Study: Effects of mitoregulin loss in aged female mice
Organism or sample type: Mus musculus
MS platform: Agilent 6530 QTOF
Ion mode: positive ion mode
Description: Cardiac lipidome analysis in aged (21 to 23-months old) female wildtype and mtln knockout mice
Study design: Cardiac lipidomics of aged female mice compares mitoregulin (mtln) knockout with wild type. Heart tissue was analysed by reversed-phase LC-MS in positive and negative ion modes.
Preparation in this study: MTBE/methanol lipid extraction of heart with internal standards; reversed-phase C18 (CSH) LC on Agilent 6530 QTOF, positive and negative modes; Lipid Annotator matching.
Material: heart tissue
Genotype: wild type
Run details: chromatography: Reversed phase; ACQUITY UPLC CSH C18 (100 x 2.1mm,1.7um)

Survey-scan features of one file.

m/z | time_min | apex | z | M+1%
809.486 | 10.60 | 1.1e5 | 1 | 55
658.612 | 10.96 | 2.9e4 | 1 | 46
814.674 | 11.07 | 2.1e6 | 1 | 61
819.628 | 11.07 | 5.9e4 | 1 | 56
835.601 | 11.07 | 5.6e4 | 1 | 57
672.628 | 11.34 | 3.1e4 | 1 | 49
130.159 | 11.38 | 5.7e4 | - | -
102.128 | 11.42 | 2.1e6 | 1 | 8
117.146 | 11.47 | 4.0e4 | - | -
116.144 | 11.51 | 5.1e5 | - | -
1563.008 | 11.63 | 1.3e5 | 1 | 98
812.659 | 11.66 | 6.9e6 | 1 | 61
795.632 | 11.66 | 5.2e5 | 1 | 59
817.615 | 11.66 | 4.6e5 | 1 | 58
812.881 | 11.66 | 4.2e5 | 1 | 60
197.081 | 11.66 | 6.8e4 | 1 | 10
840.687 | 11.66 | 4.5e4 | 1 | 61
815.014 | 11.66 | 2.9e4 | - | -
882.737 | 11.67 | 3.0e5 | 1 | 63
896.751 | 11.67 | 9.0e4 | 1 | 67
868.719 | 11.67 | 2.7e4 | 1 | 66
833.586 | 11.70 | 5.6e4 | 1 | 69
1515.010 | 11.92 | 5.0e5 | 1 | 96
1497.980 | 11.92 | 7.1e4 | 1 | 96
1519.966 | 11.92 | 5.7e4 | 1 | 87
828.687 | 11.94 | 3.0e4 | 1 | 61
687.677 | 11.95 | 5.9e4 | 1 | 48
774.782 | 11.96 | 3.7e4 | 1 | 57
788.797 | 11.96 | 2.9e4 | 1 | 60
966.756 | 12.05 | 3.2e4 | 1 | 69
882.737 | 12.14 | 3.6e5 | 1 | 64
892.741 | 12.16 | 4.5e4 | - | -
1467.011 | 12.20 | 6.5e5 | 1 | 91
1449.981 | 12.20 | 1.1e5 | 1 | 90
1471.966 | 12.20 | 8.5e4 | 1 | 88
942.757 | 12.21 | 1.5e5 | 1 | 66
798.677 | 12.24 | 5.5e4 | 1 | 57
992.773 | 12.27 | 1.6e5 | 1 | 72
1493.022 | 12.32 | 7.4e4 | 1 | 89
1517.024 | 12.33 | 1.5e5 | 1 | 95
816.708 | 12.33 | 2.9e4 | 1 | 56
1499.992 | 12.33 | 2.5e4 | 1 | 84
923.712 | 12.45 | 4.7e4 | 1 | 64
842.724 | 12.47 | 3.3e4 | 1 | 58
994.789 | 12.51 | 8.7e4 | 1 | 69
973.729 | 12.51 | 3.1e4 | 1 | 65
968.773 | 12.52 | 1.2e5 | 1 | 68
873.696 | 12.53 | 2.9e4 | 1 | 56
868.742 | 12.56 | 1.5e5 | 1 | 59
942.757 | 12.56 | 4.8e4 | 1 | 66
892.742 | 12.57 | 8.2e4 | 1 | 62
918.757 | 12.59 | 1.8e5 | 1 | 65
1469.026 | 12.60 | 2.8e5 | 1 | 90
1451.997 | 12.60 | 4.8e4 | 1 | 84
915.686 | 12.60 | 2.7e4 | 1 | 57
894.759 | 12.61 | 9.9e5 | 1 | 66
964.832 | 12.61 | 1.3e5 | 1 | 69
899.713 | 12.61 | 8.1e4 | 1 | 59
978.851 | 12.61 | 7.0e4 | 1 | 65
944.774 | 12.67 | 1.4e6 | 1 | 67
1014.850 | 12.67 | 8.7e4 | 1 | 70
1028.865 | 12.67 | 5.9e4 | 1 | 70
1495.036 | 12.67 | 4.7e4 | 1 | 92
880.722 | 12.69 | 1.2e6 | 1 | 66
950.781 | 12.69 | 1.3e5 | 1 | 62
863.693 | 12.69 | 5.7e4 | 1 | 67
965.702 | 12.69 | 3.3e4 | 1 | 68
949.728 | 12.70 | 1.1e5 | - | -
885.675 | 12.70 | 5.9e4 | 1 | 61
968.766 | 12.74 | 1.5e5 | 1 | 68
970.782 | 12.76 | 1.4e5 | 1 | 57
973.742 | 12.76 | 2.5e4 | - | -
994.781 | 12.77 | 7.8e4 | 1 | 68
975.736 | 12.79 | 2.8e4 | 1 | 60
818.724 | 12.86 | 8.8e4 | 1 | 55
949.790 | 12.90 | 5.2e4 | 1 | 21
942.838 | 12.99 | 3.2e4 | 1 | 26
972.796 | 13.01 | 1.3e5 | 1 | 52
868.733 | 13.04 | 4.9e4 | 1 | 67
978.845 | 13.05 | 2.9e4 | 1 | 68
901.725 | 13.06 | 2.2e5 | 1 | 59
894.751 | 13.06 | 2.2e5 | 1 | 61
917.695 | 13.06 | 5.3e4 | 1 | 60
896.768 | 13.08 | 7.0e6 | 1 | 64
966.846 | 13.08 | 8.6e5 | 1 | 71
980.861 | 13.08 | 5.3e5 | 1 | 67
953.828 | 13.08 | 4.0e4 | - | -
899.142 | 13.08 | 3.3e4 | - | -
920.774 | 13.15 | 2.5e6 | 1 | 67
990.853 | 13.15 | 2.7e5 | 1 | 69
1004.866 | 13.15 | 1.6e5 | 1 | 69
925.742 | 13.16 | 1.0e5 | 1 | 61
946.791 | 13.17 | 2.2e6 | 1 | 68
1016.868 | 13.17 | 1.9e5 | 1 | 71
1030.882 | 13.17 | 1.2e5 | 1 | 73
951.746 | 13.18 | 9.6e4 | 1 | 63
967.719 | 13.21 | 2.6e4 | 1 | 64
928.761 | 13.22 | 2.5e4 | - | -
858.752 | 13.24 | 6.4e4 | 1 | 58
972.799 | 13.25 | 1.5e5 | 1 | 67
